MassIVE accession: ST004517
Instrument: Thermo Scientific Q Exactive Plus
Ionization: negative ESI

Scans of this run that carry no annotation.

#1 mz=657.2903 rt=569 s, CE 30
peak_list = [
    (319.1432, 205),
    (363.1326, 1000),
    (609.7465, 85),
    (611.2863, 767)
]

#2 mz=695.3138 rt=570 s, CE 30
peak_list = [
    (262.7773, 327),
    (363.1348, 1000),
    (598.1042, 482),
    (611.2875, 753),
    (636.7406, 380),
    (640.4625, 369)
]

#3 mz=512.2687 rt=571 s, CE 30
peak_list = [
    (56.9213, 55),
    (69.0393, 11),
    (69.0425, 20),
    (122.8328, 8),
    (287.6937, 9),
    (486.2121, 10),
    (512.2691, 1000)
]

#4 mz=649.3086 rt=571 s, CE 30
peak_list = [
    (57.9756, 73),
    (59.0139, 98),
    (121.0295, 1000),
    (363.1387, 49),
    (590.3030, 45),
    (649.3083, 657)
]

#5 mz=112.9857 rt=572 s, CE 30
peak_list = [
    (61.6145, 1000),
    (71.1095, 987)
]

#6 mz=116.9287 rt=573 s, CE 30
peak_list = [
    (56.7826, 896),
    (80.2973, 1000),
    (102.5959, 814),
    (108.7826, 895)
]

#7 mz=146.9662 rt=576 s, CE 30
peak_list = [
    (61.9884, 1000),
    (87.9254, 72),
    (102.9489, 135),
    (123.9465, 49)
]

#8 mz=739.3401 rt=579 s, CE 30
peak_list = [
    (74.2020, 245),
    (97.4368, 1000),
    (97.4436, 658),
    (108.9195, 240),
    (130.6013, 238),
    (174.2590, 263),
    (242.4457, 258),
    (260.5653, 286),
    (394.9029, 298),
    (551.2180, 249)
]

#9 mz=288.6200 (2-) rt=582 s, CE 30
peak_list = [
    (68.6185, 31),
    (68.6222, 26),
    (96.9600, 180),
    (97.4409, 28),
    (120.0819, 80),
    (164.0716, 39),
    (209.0615, 19),
    (288.6196, 1000),
    (480.2798, 96),
    (481.2793, 22)
]

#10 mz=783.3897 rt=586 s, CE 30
peak_list = [
    (160.0840, 920),
    (192.7787, 851),
    (295.9056, 894),
    (481.5113, 988),
    (772.3357, 1000)
]

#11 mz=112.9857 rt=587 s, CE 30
peak_list = [
    (55.9946, 804),
    (56.8890, 810),
    (57.0825, 914),
    (58.8927, 891),
    (69.9318, 1000),
    (75.0911, 896),
    (78.0216, 835),
    (94.9137, 995),
    (102.9589, 847),
    (105.9459, 904)
]

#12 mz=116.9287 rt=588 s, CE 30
peak_list = [
    (53.7055, 957),
    (92.4656, 1000)
]

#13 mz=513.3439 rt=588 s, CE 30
peak_list = [
    (82.0716, 160),
    (467.3393, 249),
    (509.5345, 197),
    (513.3468, 1000)
]

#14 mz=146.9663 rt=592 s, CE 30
peak_list = [
    (61.9884, 1000),
    (87.9254, 66),
    (102.9488, 155),
    (123.9465, 38)
]

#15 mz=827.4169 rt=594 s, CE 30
peak_list = [
    (255.9567, 1000),
    (324.8439, 786),
    (502.1366, 856),
    (718.4772, 986)
]

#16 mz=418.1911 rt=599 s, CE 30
peak_list = [
    (68.0967, 31),
    (68.1007, 50),
    (120.0125, 145),
    (253.1809, 897),
    (254.1852, 55),
    (279.1589, 34),
    (297.1366, 40),
    (297.1708, 1000),
    (298.1761, 58),
    (418.1886, 105)
]

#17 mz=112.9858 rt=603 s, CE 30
peak_list = [
    (89.3295, 805),
    (89.5264, 723),
    (97.4403, 1000)
]

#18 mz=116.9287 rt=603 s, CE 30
peak_list = [
    (59.2839, 1000),
    (76.6573, 995),
    (88.6270, 740),
    (99.2431, 850),
    (99.9265, 909),
    (100.5147, 858)
]

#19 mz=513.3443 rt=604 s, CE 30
peak_list = [
    (67.8936, 990),
    (144.8941, 127),
    (322.1680, 145),
    (467.3399, 337),
    (478.1682, 132),
    (513.3466, 1000)
]

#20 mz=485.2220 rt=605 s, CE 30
peak_list = [
    (53.9160, 46),
    (61.9883, 31),
    (96.9601, 470),
    (138.0416, 15),
    (485.2219, 1000)
]

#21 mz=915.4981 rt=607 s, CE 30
peak_list = [
    (137.0825, 840),
    (390.3492, 965),
    (506.8974, 986),
    (520.7934, 1000),
    (521.3463, 987),
    (756.6987, 979)
]

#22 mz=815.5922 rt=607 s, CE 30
peak_list = [
    (407.2803, 1000),
    (408.2837, 160)
]

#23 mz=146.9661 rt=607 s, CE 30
peak_list = [
    (61.9884, 1000),
    (87.9254, 30),
    (102.9488, 51)
]

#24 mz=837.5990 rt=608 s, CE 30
peak_list = [
    (93.0597, 38),
    (93.0649, 59),
    (236.9274, 36),
    (343.2662, 53),
    (361.2786, 41),
    (407.2802, 884),
    (408.2831, 133),
    (429.1955, 41),
    (772.6935, 73),
    (837.5989, 1000)
]

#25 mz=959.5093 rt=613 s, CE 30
peak_list = [
    (85.9169, 779),
    (243.9026, 947),
    (321.9133, 947),
    (389.8700, 1000)
]

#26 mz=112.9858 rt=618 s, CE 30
peak_list = [
    (50.5419, 967),
    (58.4046, 938),
    (85.5742, 1000),
    (102.1674, 911),
    (102.3026, 873)
]

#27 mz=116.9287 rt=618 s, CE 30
peak_list = [
    (58.4002, 1000),
    (59.3795, 868),
    (66.8126, 881)
]

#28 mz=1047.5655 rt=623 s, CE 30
peak_list = [
    (150.8911, 458),
    (249.2271, 497),
    (524.3307, 569),
    (668.3154, 627),
    (772.6329, 1000),
    (941.0983, 530)
]

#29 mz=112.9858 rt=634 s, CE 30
peak_list = [
    (55.9527, 133),
    (60.1157, 160),
    (68.0191, 1000),
    (97.4401, 605)
]

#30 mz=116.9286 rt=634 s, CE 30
peak_list = [
    (65.5000, 819),
    (75.0949, 1000),
    (87.9317, 856),
    (97.4398, 986)
]
